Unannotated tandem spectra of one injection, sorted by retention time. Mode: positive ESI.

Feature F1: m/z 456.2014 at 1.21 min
dominant, >33%: 286.139, 456.206
intermediate, 8-33%: 127.089, 155.081, 171.074, 189.089, 212.088
minor, <8%: 132.064, 143.082, 166.089, 245.146, 251.139, 258.132, 271.084, 276.145, 287.145, 287.176, 288.145, 289.109, 375.164, 386.676, 438.207

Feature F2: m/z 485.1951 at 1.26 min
dominant, >33%: 294.106
intermediate, 8-33%: 166.087, 181.058, 189.087, 295.108, 297.111, 299.123, 464.164
minor, <8%: 129.061, 144.042, 155.080, 165.063, 167.088, 169.059, 223.049, 253.117, 272.092, 296.089, 296.169, 321.240, 430.218, 467.211

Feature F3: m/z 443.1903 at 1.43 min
dominant, >33%: 233.089
intermediate, 8-33%: 234.092, 251.100
minor, <8%: 252.104

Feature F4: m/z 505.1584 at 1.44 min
dominant, >33%: 294.104, 331.081
intermediate, 8-33%: 165.055, 181.055, 297.110, 313.072, 505.152
minor, <8%: 84.960, 120.083, 133.063, 182.078, 293.033, 295.060, 295.108, 296.126, 344.140

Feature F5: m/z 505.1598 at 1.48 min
dominant, >33%: 294.106
intermediate, 8-33%: 245.145, 295.111, 297.112, 313.071, 331.079, 505.161
minor, <8%: 84.956, 133.046, 155.049, 228.871, 245.116, 251.099, 295.055, 296.098, 314.070, 332.084, 371.040, 486.108

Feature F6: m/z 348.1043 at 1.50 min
dominant, >33%: 172.071, 348.106
intermediate, 8-33%: 128.044, 131.040, 140.067, 165.053, 173.086, 182.086, 212.136, 281.139, 285.051, 295.089, 346.143
minor, <8%: 119.088, 196.134, 199.146, 201.090, 211.092, 315.154, 329.834, 337.009, 346.236

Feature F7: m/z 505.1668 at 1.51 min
dominant, >33%: 294.107, 331.081
intermediate, 8-33%: 154.048, 181.056, 295.058, 295.109, 313.067, 332.088
minor, <8%: 84.962, 132.068, 220.078, 249.058, 250.118, 255.156, 274.143, 282.107, 297.093, 317.090, 503.197

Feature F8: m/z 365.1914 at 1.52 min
dominant, >33%: 230.138, 281.151, 329.170, 347.184, 365.195
intermediate, 8-33%: 86.095, 164.105, 203.141, 211.109, 234.099, 282.154, 331.173, 348.184
minor, <8%: 164.996, 168.067, 168.105, 249.102, 311.159, 324.050, 330.176, 347.143, 363.121

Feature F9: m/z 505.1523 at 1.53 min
dominant, >33%: 294.106
intermediate, 8-33%: 181.057, 313.068, 331.080, 505.159
minor, <8%: 265.119, 295.058, 295.110, 296.124, 297.101, 354.088, 468.184

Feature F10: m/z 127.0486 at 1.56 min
dominant, >33%: 127.048
intermediate, 8-33%: 84.956, 110.024, 120.978

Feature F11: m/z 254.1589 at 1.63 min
dominant, >33%: 195.112, 254.161
intermediate, 8-33%: 167.118, 196.114
minor, <8%: 125.069, 130.048, 168.123, 194.127, 210.123, 237.126

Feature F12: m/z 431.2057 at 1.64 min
dominant, >33%: 187.107, 236.101, 269.158, 347.170, 395.188, 396.200, 413.199
intermediate, 8-33%: 124.009, 127.084, 152.080, 155.080, 155.131, 178.133, 188.086, 191.077, 223.157, 230.008, 246.085, 254.109, 255.098, 311.168, 313.164

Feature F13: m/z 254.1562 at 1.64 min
dominant, >33%: 195.112
intermediate, 8-33%: 125.070, 167.118, 194.128, 196.114

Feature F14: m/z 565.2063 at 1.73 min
dominant, >33%: 294.104
intermediate, 8-33%: 181.058, 295.113, 356.105
minor, <8%: 154.045, 157.097, 211.106, 241.084, 253.026, 281.107, 284.128, 296.077, 297.129, 310.071, 312.054, 353.080, 359.041, 520.176

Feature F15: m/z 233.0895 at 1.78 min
dominant, >33%: 233.086
intermediate, 8-33%: 145.025, 159.034, 218.088
minor, <8%: 84.078, 85.025, 126.988, 129.126, 143.956, 145.097, 176.115, 215.080, 215.133

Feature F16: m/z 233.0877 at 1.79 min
dominant, >33%: 233.089
intermediate, 8-33%: 160.090
minor, <8%: 84.080, 185.929, 187.035, 187.141, 190.131

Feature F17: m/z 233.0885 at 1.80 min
dominant, >33%: 233.090
intermediate, 8-33%: 147.115
minor, <8%: 105.043, 112.075, 132.103, 136.040, 159.103, 175.069, 175.113, 176.964, 214.073, 215.135, 218.087, 222.891

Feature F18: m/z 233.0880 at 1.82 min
dominant, >33%: 233.090
minor, <8%: 85.076, 130.083, 134.989, 147.110, 170.144, 210.964, 211.112, 213.923, 215.077, 216.002, 216.114, 223.053, 230.845

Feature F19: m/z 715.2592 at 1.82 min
dominant, >33%: 313.072, 331.082, 505.164
intermediate, 8-33%: 241.095, 295.055, 298.062, 314.920, 317.090, 332.092, 408.065, 408.128, 431.111, 460.100, 473.123, 501.201, 506.067, 506.163, 509.106, 509.170, 523.170, 524.191
minor, <8%: 275.030

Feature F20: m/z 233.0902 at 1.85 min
dominant, >33%: 233.087
intermediate, 8-33%: 85.029
minor, <8%: 87.098, 127.085, 137.021, 177.011, 177.978, 186.108, 186.993, 197.080, 207.078, 215.105, 215.966

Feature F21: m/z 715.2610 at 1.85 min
dominant, >33%: 313.070, 331.078, 332.084, 505.160, 506.172, 523.169
intermediate, 8-33%: 223.990, 267.067, 286.187, 295.063, 314.076, 391.090, 409.072, 418.130, 489.091, 498.062, 502.145, 507.655, 521.086, 524.161, 525.173, 698.869

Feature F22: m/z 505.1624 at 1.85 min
dominant, >33%: 294.105
intermediate, 8-33%: 295.060, 295.113, 313.071, 331.082, 505.162
minor, <8%: 181.059

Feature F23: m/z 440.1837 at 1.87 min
dominant, >33%: 233.090
intermediate, 8-33%: 251.101, 344.139
minor, <8%: 227.107, 234.095

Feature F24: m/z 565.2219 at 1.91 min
dominant, >33%: 294.105
intermediate, 8-33%: 181.057, 295.110

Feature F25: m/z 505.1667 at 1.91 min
dominant, >33%: 294.105, 331.082
intermediate, 8-33%: 181.057, 313.068
minor, <8%: 251.099, 295.059, 295.107, 314.070, 505.164

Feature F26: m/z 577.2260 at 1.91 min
dominant, >33%: 294.109, 304.151
intermediate, 8-33%: 167.014, 181.050, 201.123, 211.107, 229.115, 254.190, 255.095, 272.123, 284.096, 295.105, 303.154, 306.113, 310.086, 344.062
minor, <8%: 81.045, 154.046, 226.041, 247.129, 351.144, 495.170

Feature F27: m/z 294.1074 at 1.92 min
dominant, >33%: 294.106
intermediate, 8-33%: 154.047, 181.058
minor, <8%: 83.021, 84.958, 138.050, 182.058, 211.111, 233.090, 251.097, 252.103, 252.891

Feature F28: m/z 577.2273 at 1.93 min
dominant, >33%: 294.106, 304.151
intermediate, 8-33%: 141.066, 155.087, 181.057, 201.121, 211.111, 229.111, 251.102, 262.073, 272.124, 295.108, 306.107, 328.083, 334.158, 538.190
minor, <8%: 146.056, 267.128, 308.087, 310.076, 442.169, 558.202

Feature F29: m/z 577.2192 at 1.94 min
dominant, >33%: 294.104
intermediate, 8-33%: 141.066, 181.055, 193.028, 201.125, 272.124, 295.107, 306.101, 328.081, 538.185
minor, <8%: 132.105, 183.114, 229.117, 251.099, 255.105, 262.083, 266.086, 294.275, 304.152, 310.069, 365.143, 367.112

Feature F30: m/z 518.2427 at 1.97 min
dominant, >33%: 141.066, 255.101, 272.122
intermediate, 8-33%: 113.072, 114.075, 132.064, 189.087, 212.101, 229.116, 245.144, 247.125, 272.093, 273.128, 276.143, 285.127, 294.104, 304.159, 305.084, 325.152, 377.221, 382.121, 515.216

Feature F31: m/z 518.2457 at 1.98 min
dominant, >33%: 272.126, 294.106
intermediate, 8-33%: 113.070, 132.061, 141.065, 229.111, 245.146, 247.127, 255.092, 273.126, 274.086, 328.083
minor, <8%: 127.048, 130.082, 132.107, 142.068, 201.123, 211.259, 227.100, 246.144, 276.090, 397.668

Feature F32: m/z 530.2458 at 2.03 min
dominant, >33%: 247.129
intermediate, 8-33%: 201.123, 248.132
minor, <8%: 132.103, 284.130, 306.105

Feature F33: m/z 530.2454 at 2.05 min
dominant, >33%: 247.128
intermediate, 8-33%: 201.122, 248.132
minor, <8%: 116.069, 132.103, 137.046, 306.108

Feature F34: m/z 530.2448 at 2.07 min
dominant, >33%: 247.129
intermediate, 8-33%: 132.102, 201.123, 248.132, 306.107
minor, <8%: 137.046, 189.086, 245.149

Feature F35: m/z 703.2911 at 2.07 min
dominant, >33%: 244.128, 703.294
intermediate, 8-33%: 155.080, 245.132, 286.140, 301.152, 419.169, 454.192, 455.194
minor, <8%: 147.076, 171.077, 187.068, 189.087, 227.106, 247.132, 266.114, 274.104, 302.098, 422.254, 557.233, 701.274, 701.343

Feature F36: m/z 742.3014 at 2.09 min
dominant, >33%: 189.087, 286.142, 456.208, 742.302
intermediate, 8-33%: 171.077, 287.098, 287.146, 440.139, 457.174, 457.218, 727.283
minor, <8%: 143.081, 217.079, 247.129, 269.083, 288.152, 311.091, 315.157, 381.651, 400.153, 514.131, 740.331

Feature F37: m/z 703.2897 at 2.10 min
dominant, >33%: 244.129, 703.289
intermediate, 8-33%: 301.150, 419.177, 454.194
minor, <8%: 127.085, 147.078, 155.080, 173.051, 173.091, 195.078, 213.088, 227.109, 245.131, 270.102, 302.101, 402.196, 442.162, 460.168, 476.173, 700.300, 701.307

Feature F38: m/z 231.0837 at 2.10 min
dominant, >33%: 231.083
intermediate, 8-33%: 85.027, 173.079
minor, <8%: 85.075, 86.098, 124.988, 126.022, 129.104, 131.077, 144.105, 146.057, 146.968, 147.117, 158.057, 159.090, 171.110, 189.010, 199.111, 210.108, 211.158, 214.980, 229.048

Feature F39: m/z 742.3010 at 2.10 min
dominant, >33%: 189.087, 286.139, 742.301
intermediate, 8-33%: 155.081, 171.077, 287.097, 440.143, 456.209, 457.171, 457.215, 727.298
minor, <8%: 185.048, 222.101, 240.101, 251.064, 288.090, 401.161, 430.181, 441.135, 455.227, 491.196, 554.205

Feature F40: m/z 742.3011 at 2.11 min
dominant, >33%: 286.140, 456.211, 742.303
intermediate, 8-33%: 173.058, 189.087, 228.097, 229.120, 251.049, 267.128, 286.100, 287.144, 301.108, 352.148, 355.200, 440.139, 454.192, 457.214, 463.202, 491.196, 509.200, 570.282, 740.340

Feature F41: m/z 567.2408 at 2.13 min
dominant, >33%: 116.070, 284.123
intermediate, 8-33%: 173.093, 189.085, 285.128
minor, <8%: 262.138, 266.117, 286.140, 287.148, 540.248, 567.246

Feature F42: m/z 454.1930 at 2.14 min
dominant, >33%: 189.087, 266.113, 286.139, 454.194
intermediate, 8-33%: 165.104, 221.128, 239.124, 267.115, 287.141, 333.155, 334.163, 368.185, 379.162, 398.195
minor, <8%: 120.063, 169.060, 183.079, 251.136, 269.148, 306.104, 408.204, 436.178

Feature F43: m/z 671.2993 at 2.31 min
dominant, >33%: 400.183, 671.299
intermediate, 8-33%: 171.075, 173.092, 228.096, 230.113, 401.185
minor, <8%: 127.085, 143.082, 155.081, 297.118, 499.216

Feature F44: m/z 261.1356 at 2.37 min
dominant, >33%: 261.132
intermediate, 8-33%: 86.096, 132.101, 245.091, 251.152
minor, <8%: 84.043, 102.058, 103.933, 116.068, 127.035, 129.103, 130.052, 132.078, 157.098, 175.085, 178.852, 198.113, 203.075, 218.137, 233.146, 242.147, 244.120

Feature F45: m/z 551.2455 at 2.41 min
dominant, >33%: 286.142, 383.194, 436.184, 551.245
intermediate, 8-33%: 165.102, 173.093, 189.087, 266.113, 309.180, 333.158, 334.161, 379.161, 384.197, 408.187, 437.184
minor, <8%: 116.071, 150.090, 171.076, 268.128, 287.146, 533.230, 534.242

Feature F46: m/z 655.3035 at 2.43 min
dominant, >33%: 384.188, 655.306
intermediate, 8-33%: 155.079, 169.138, 171.076, 173.092, 212.102, 227.105, 230.113, 274.093, 385.188
minor, <8%: 86.097, 127.088, 156.083, 173.058, 244.093, 287.132, 301.118, 309.153, 359.160, 434.175, 653.273

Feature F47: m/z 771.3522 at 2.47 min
dominant, >33%: 771.352
intermediate, 8-33%: 155.082, 169.130, 189.089, 204.089, 217.117, 274.146, 286.140, 335.137, 452.209, 470.222, 470.256, 498.218, 523.236, 555.241, 769.337
minor, <8%: 116.069, 197.127, 227.068, 302.097, 341.182, 456.200

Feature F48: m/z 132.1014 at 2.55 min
dominant, >33%: 86.096, 132.100
minor, <8%: 86.058

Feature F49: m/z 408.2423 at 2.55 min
dominant, >33%: 230.139, 323.196, 371.217, 389.229
intermediate, 8-33%: 86.095, 164.106, 196.135, 212.128, 231.142, 245.185, 324.199, 353.208, 372.220, 390.232, 408.244
minor, <8%: 168.102, 194.116, 210.113, 248.150, 258.132, 277.193, 373.236

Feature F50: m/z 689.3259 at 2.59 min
dominant, >33%: 266.113, 270.144, 689.328
intermediate, 8-33%: 126.054, 173.092, 204.085, 212.100, 271.148, 327.166, 335.171, 363.165, 392.192, 420.192, 424.214, 521.267, 670.344
minor, <8%: 138.056, 186.080, 230.115, 252.141, 421.193, 517.251

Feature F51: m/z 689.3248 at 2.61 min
dominant, >33%: 204.087, 270.145, 689.329
intermediate, 8-33%: 126.056, 168.066, 173.092, 186.077, 212.102, 217.116, 231.097, 266.115, 271.151, 327.165, 335.176, 363.166, 366.135, 392.195, 420.188, 421.195, 517.241, 521.272, 670.348

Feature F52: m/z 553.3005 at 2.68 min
dominant, >33%: 553.298
intermediate, 8-33%: 143.082, 171.077, 183.147, 353.215, 381.209, 438.229
minor, <8%: 106.064, 155.083, 173.092, 189.092, 268.129, 324.135, 354.220, 382.219, 383.229, 439.233, 440.253, 466.214, 470.222, 551.219, 551.261

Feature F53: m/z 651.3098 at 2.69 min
dominant, >33%: 216.121, 279.134, 309.143, 567.264, 579.266, 597.272, 633.303, 649.291, 651.308
intermediate, 8-33%: 180.066, 180.100, 182.115, 286.138, 286.173, 307.131, 319.131, 337.141, 383.234, 436.173, 448.172, 568.265, 634.299

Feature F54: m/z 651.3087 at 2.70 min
dominant, >33%: 216.124, 279.134, 567.269, 597.279, 615.285, 633.302, 651.308
intermediate, 8-33%: 150.092, 180.102, 207.112, 217.122, 307.131, 309.148, 407.235, 436.163, 448.176, 489.260, 568.260, 579.263, 598.275, 634.301, 649.302

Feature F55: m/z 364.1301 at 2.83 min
dominant, >33%: 364.130
intermediate, 8-33%: 217.041, 218.048, 346.123
minor, <8%: 127.091, 129.106, 190.050, 201.079, 215.056, 215.092, 227.079, 236.057, 271.086, 275.150, 288.117, 289.127, 294.108, 306.124, 346.013, 347.123, 354.161, 362.154

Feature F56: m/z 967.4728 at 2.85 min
dominant, >33%: 682.343, 967.474
intermediate, 8-33%: 171.077, 183.148, 245.116, 268.129, 302.131, 353.220, 381.212, 438.234, 512.272, 666.351, 683.342, 723.372, 724.370
minor, <8%: 143.081, 246.116, 382.219, 410.241, 439.237, 553.261, 667.348

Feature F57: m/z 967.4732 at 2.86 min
dominant, >33%: 967.473
intermediate, 8-33%: 171.075, 183.147, 245.112, 353.220, 381.213, 438.235, 682.341, 683.345
minor, <8%: 268.128, 286.140, 302.135, 354.221, 410.240, 439.236, 456.207, 512.272, 569.292, 666.348, 684.342, 723.367, 724.365

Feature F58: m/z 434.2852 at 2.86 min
dominant, >33%: 89.059, 133.085, 415.254
intermediate, 8-33%: 177.111, 221.138, 416.257, 432.280
minor, <8%: 417.261

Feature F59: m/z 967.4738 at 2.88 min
dominant, >33%: 682.341, 967.473
intermediate, 8-33%: 171.077, 183.149, 245.114, 353.218, 381.213, 438.234, 666.345, 683.344, 723.366
minor, <8%: 268.130, 286.137, 302.134, 354.221, 410.241, 428.215, 512.272, 638.349, 667.347, 684.348, 724.365

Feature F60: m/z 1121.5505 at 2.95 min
dominant, >33%: 399.187, 836.419, 1121.549
intermediate, 8-33%: 171.076, 286.138, 353.218, 381.216, 400.192, 456.209, 666.343, 667.349, 723.373, 837.422
minor, <8%: 143.081, 183.151, 268.130, 285.154, 287.143, 341.145, 354.220, 438.233, 457.217

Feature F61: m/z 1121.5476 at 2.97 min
dominant, >33%: 399.188, 1121.548
intermediate, 8-33%: 171.075, 286.140, 353.220, 456.204, 666.343, 667.349, 836.415, 837.429
minor, <8%: 173.091, 199.106, 284.121, 285.152, 381.213, 400.191, 410.235, 438.234, 439.256, 457.210, 723.368, 724.381

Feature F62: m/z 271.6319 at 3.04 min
dominant, >33%: 207.054, 227.103, 249.118
intermediate, 8-33%: 89.062, 100.074, 116.071, 145.014, 155.119, 156.003, 161.064, 163.027, 183.079, 189.043, 196.085, 205.092, 233.070, 240.110, 251.082, 259.085, 264.925
minor, <8%: 139.049, 216.001

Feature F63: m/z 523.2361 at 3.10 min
dominant, >33%: 523.236
intermediate, 8-33%: 465.232, 503.307, 520.328
minor, <8%: 89.058, 99.047, 133.085, 156.080, 175.098, 177.112, 182.077, 199.163, 353.220, 354.216, 415.252, 451.221, 466.242, 501.907, 504.303, 516.933, 521.258, 521.338

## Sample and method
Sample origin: Homo sapiens
MS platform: maXis
Study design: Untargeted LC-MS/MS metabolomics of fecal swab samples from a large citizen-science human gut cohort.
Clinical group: unhealthy (not otherwise specified)
Extract: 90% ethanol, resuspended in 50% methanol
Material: feces
Title: AmericanGut3K dataset
